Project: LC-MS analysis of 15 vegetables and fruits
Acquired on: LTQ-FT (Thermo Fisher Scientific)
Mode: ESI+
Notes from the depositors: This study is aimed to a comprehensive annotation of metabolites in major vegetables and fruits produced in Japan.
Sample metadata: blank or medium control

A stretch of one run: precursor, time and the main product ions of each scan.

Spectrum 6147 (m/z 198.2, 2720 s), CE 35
main peaks, 10-100%: 66.9 / 68.9 / 71.0 / 71.9 / 78.9 / 80.8 / 82.8 / 84.9 / 85.9 / 92.9 / 94.9 / 96.8 / 99.9 / 106.9 / 109.0 / 110.8 / 114.0 / 121.0 / 124.9 / 128.1 / 135.1 / 142.0 / 163.0 / 180.0
other peaks, 0-10%: 109.9 / 123.0 / 123.9 / 181.1

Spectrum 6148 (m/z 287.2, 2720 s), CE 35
main peaks, 10-100%: 163.1 / 174.9 / 187.0 / 199.1 / 222.9 / 225.0 / 227.1 / 242.4 / 245.1 / 246.1 / 259.0 / 269.0
other peaks, 0-10%: 123.0 / 124.9 / 149.0 / 168.9 / 170.9 / 177.1 / 179.0 / 191.1 / 204.0 / 204.9 / 215.0 / 217.2 / 231.0 / 243.2 / 244.3 / 255.0

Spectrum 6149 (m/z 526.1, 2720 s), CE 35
main peaks, 10-100%: 151.9 / 177.0 / 205.2 / 283.6 / 309.3 / 316.2 / 327.1 / 361.2 / 367.0 / 368.2 / 385.1 / 421.2 / 423.5 / 427.3 / 429.9 / 443.9 / 466.9 / 470.6 / 479.3 / 480.1 / 481.3 / 482.5 / 489.9 / 490.8 / 508.3 / 509.2 / 526.1
other peaks, 0-10%: 302.1

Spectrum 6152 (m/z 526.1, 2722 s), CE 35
main peaks, 10-100%: 162.9 / 177.2 / 199.2 / 228.9 / 278.6 / 282.0 / 286.4 / 302.1 / 308.9 / 313.0 / 327.2 / 351.1 / 367.0 / 372.5 / 385.4 / 456.8 / 467.3 / 468.4 / 481.1 / 481.9 / 483.1 / 488.6 / 489.2 / 507.8 / 508.8 / 510.8
other peaks, 0-10%: 357.4 / 396.3

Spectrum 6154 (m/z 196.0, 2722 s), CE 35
main peaks, 10-100%: 134.0 / 138.0 / 138.9 / 154.6 / 175.4 / 178.0
other peaks, 0-10%: 89.8 / 93.0 / 98.0 / 106.8 / 114.0 / 132.9 / 151.5 / 152.5 / 155.3 / 161.1 / 167.0 / 168.1 / 172.8 / 184.1 / 186.9

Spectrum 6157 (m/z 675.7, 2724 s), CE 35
main peaks, 10-100%: 221.0 / 305.4 / 397.1 / 398.3 / 429.0 / 497.3 / 501.4 / 516.0 / 545.0 / 563.1 / 613.6 / 617.0 / 634.6 / 639.6 / 640.6 / 656.9 / 662.9

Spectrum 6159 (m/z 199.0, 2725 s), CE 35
main peaks, 10-100%: 68.9 / 78.8 / 81.0 / 81.9 / 82.9 / 83.9 / 85.9 / 92.9 / 95.0 / 96.0 / 96.9 / 98.0 / 100.0 / 106.9 / 111.0 / 114.0 / 121.0 / 121.9 / 127.9 / 139.1 / 153.0 / 157.7 / 163.2 / 171.0 / 181.1
other peaks, 0-10%: 66.8 / 71.9 / 112.0

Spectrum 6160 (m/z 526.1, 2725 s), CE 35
main peaks, 10-100%: 175.0 / 177.0 / 240.2 / 265.0 / 292.9 / 302.2 / 311.4 / 327.4 / 367.2 / 385.5 / 437.5 / 453.1 / 461.3 / 465.1 / 480.2 / 481.5 / 484.7 / 502.2 / 505.9 / 507.6 / 508.2 / 509.2 / 518.6
other peaks, 0-10%: 283.2

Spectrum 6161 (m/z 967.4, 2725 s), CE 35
main peaks, 10-100%: 820.7 / 921.5 / 944.5 / 967.6

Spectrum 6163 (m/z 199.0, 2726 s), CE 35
main peaks, 10-100%: 68.9 / 71.9 / 78.9 / 80.8 / 82.9 / 84.0 / 92.9 / 94.7 / 96.2 / 97.0 / 99.9 / 107.0 / 110.9 / 114.0 / 120.9 / 123.0 / 124.9 / 128.0 / 135.0 / 157.2 / 157.9 / 163.0 / 180.2 / 181.0
other peaks, 0-10%: 122.0 / 123.9 / 156.1 / 171.0

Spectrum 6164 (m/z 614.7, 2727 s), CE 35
main peaks, 10-100%: 175.0 / 240.0 / 307.4 / 308.5 / 320.5 / 331.3 / 349.3 / 350.3 / 416.4 / 485.9 / 527.2 / 573.0 / 575.9 / 593.1 / 596.2 / 597.1
other peaks, 0-10%: 220.9 / 248.2 / 353.1 / 371.3 / 386.1 / 412.3 / 553.1 / 556.4 / 568.4 / 569.1 / 578.2 / 583.1

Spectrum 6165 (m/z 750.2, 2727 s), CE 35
main peaks, 10-100%: 486.3 / 539.9 / 653.9 / 661.5 / 665.7 / 666.7 / 679.9 / 688.5 / 706.5 / 714.7 / 721.5 / 722.2 / 731.4 / 732.8 / 737.4

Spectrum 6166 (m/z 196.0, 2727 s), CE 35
main peaks, 10-100%: 134.0 / 138.0 / 139.0 / 154.9 / 160.9 / 175.2 / 178.0 / 184.3 / 187.3
other peaks, 0-10%: 83.0 / 84.9 / 88.9 / 109.1 / 113.0 / 123.0 / 133.0 / 135.9 / 140.0 / 149.3 / 151.0 / 151.9 / 154.0 / 168.9 / 179.0

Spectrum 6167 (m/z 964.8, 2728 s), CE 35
main peaks, 10-100%: 365.5 / 504.2 / 515.2 / 583.7 / 653.2 / 716.3 / 768.9 / 907.4 / 928.5 / 962.1 / 964.4

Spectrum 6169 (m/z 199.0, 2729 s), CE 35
main peaks, 10-100%: 66.8 / 68.8 / 71.8 / 78.9 / 80.9 / 82.9 / 84.0 / 85.9 / 92.7 / 95.0 / 95.9 / 96.9 / 97.9 / 99.9 / 106.9 / 110.9 / 114.0 / 121.0 / 121.9 / 125.0 / 128.0 / 135.0 / 142.1 / 157.1 / 158.0 / 163.1 / 180.3 / 181.0

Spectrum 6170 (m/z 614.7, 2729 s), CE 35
main peaks, 10-100%: 191.2 / 280.4 / 281.3 / 307.4 / 308.3 / 321.0 / 349.5 / 350.5 / 415.3 / 455.3 / 516.9 / 525.4 / 568.1 / 570.6 / 573.8 / 576.3 / 578.1 / 596.6 / 614.9
other peaks, 0-10%: 220.9 / 264.6 / 301.1 / 337.4 / 353.0 / 428.2 / 567.1 / 569.5 / 604.0

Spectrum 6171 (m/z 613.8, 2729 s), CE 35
main peaks, 10-100%: 223.0 / 227.6 / 279.2 / 305.1 / 306.4 / 307.3 / 308.9 / 349.4 / 357.0 / 387.2 / 415.3 / 427.4 / 455.1 / 473.1 / 554.5 / 566.8 / 567.8 / 576.8 / 580.8 / 585.1 / 595.8 / 605.1
other peaks, 0-10%: 353.2 / 359.2 / 510.1 / 551.5 / 556.6 / 596.6

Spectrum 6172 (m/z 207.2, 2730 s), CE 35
main peaks, 10-100%: 88.9 / 132.9 / 145.0 / 151.0 / 189.1
other peaks, 0-10%: 104.9 / 106.9 / 123.0 / 137.0 / 147.0 / 149.1 / 161.0 / 165.1 / 166.0 / 179.0

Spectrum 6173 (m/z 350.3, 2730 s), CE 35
main peaks, 10-100%: 118.9 / 151.1 / 269.0 / 287.1 / 304.3 / 305.0 / 306.3 / 307.1 / 308.9 / 319.1 / 320.1 / 322.1 / 332.2 / 333.2 / 336.0
other peaks, 0-10%: 122.9 / 137.2 / 179.1 / 209.8 / 236.9 / 249.3 / 255.0 / 263.0 / 282.3 / 293.7 / 297.1 / 301.4 / 321.1

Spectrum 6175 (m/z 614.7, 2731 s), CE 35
main peaks, 10-100%: 265.1 / 277.3 / 292.5 / 308.2 / 309.3 / 312.3 / 314.3 / 327.5 / 350.4 / 410.8 / 416.3 / 455.3 / 456.6 / 483.4 / 512.3 / 529.2 / 568.6 / 573.9 / 579.3 / 587.8 / 597.2 / 601.8 / 605.1
other peaks, 0-10%: 352.2 / 371.2 / 381.0 / 491.1

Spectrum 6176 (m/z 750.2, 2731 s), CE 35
main peaks, 10-100%: 366.7 / 431.2 / 482.3 / 514.8 / 703.7 / 713.9 / 723.1 / 731.4 / 732.7
other peaks, 0-10%: 553.4 / 626.5 / 680.4

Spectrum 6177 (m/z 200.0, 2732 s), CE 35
main peaks, 10-100%: 158.9
other peaks, 0-10%: 82.8 / 112.0 / 182.0

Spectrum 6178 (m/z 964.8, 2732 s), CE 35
main peaks, 10-100%: 683.5 / 687.0 / 797.3 / 838.7 / 872.5 / 919.8 / 924.2 / 936.0 / 939.5

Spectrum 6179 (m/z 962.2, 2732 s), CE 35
main peaks, 10-100%: 613.8 / 651.4 / 689.5 / 695.9 / 771.9 / 813.8 / 856.8 / 864.7 / 915.7 / 916.4 / 925.5

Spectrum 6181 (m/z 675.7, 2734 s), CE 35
main peaks, 10-100%: 228.8 / 255.1 / 305.5 / 308.8 / 322.3 / 337.6 / 550.9 / 593.9 / 614.3 / 632.3 / 638.6 / 651.8 / 658.1 / 661.2 / 666.7 / 675.4

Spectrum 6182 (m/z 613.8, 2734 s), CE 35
main peaks, 10-100%: 228.8 / 307.3 / 353.2 / 379.6 / 415.2 / 455.2 / 466.4 / 473.3 / 509.6 / 515.3 / 547.7 / 551.7 / 556.3 / 567.5 / 571.3 / 577.4 / 595.8 / 596.5
other peaks, 0-10%: 183.0 / 265.1 / 305.7 / 345.8 / 475.3 / 484.0 / 559.8 / 587.1 / 600.9 / 606.7

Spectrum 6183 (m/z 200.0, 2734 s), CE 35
main peaks, 10-100%: 158.9
other peaks, 0-10%: 83.0 / 108.0 / 110.9 / 112.0 / 122.0 / 181.6 / 182.2

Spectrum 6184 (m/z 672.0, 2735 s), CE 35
main peaks, 10-100%: 221.2 / 237.2 / 327.3 / 340.3 / 353.1 / 371.3 / 380.0 / 385.6 / 397.3 / 447.0 / 454.7 / 455.3 / 512.9 / 523.1 / 531.6 / 567.2 / 591.0 / 595.4 / 610.1 / 613.3 / 626.9 / 628.6 / 646.0 / 653.5 / 671.6

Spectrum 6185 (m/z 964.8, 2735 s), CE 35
main peaks, 10-100%: 493.5 / 839.7 / 944.9

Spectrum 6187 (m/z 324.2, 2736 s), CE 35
main peaks, 10-100%: 268.1 / 269.1
other peaks, 0-10%: 213.1 / 283.9 / 307.1 / 308.3
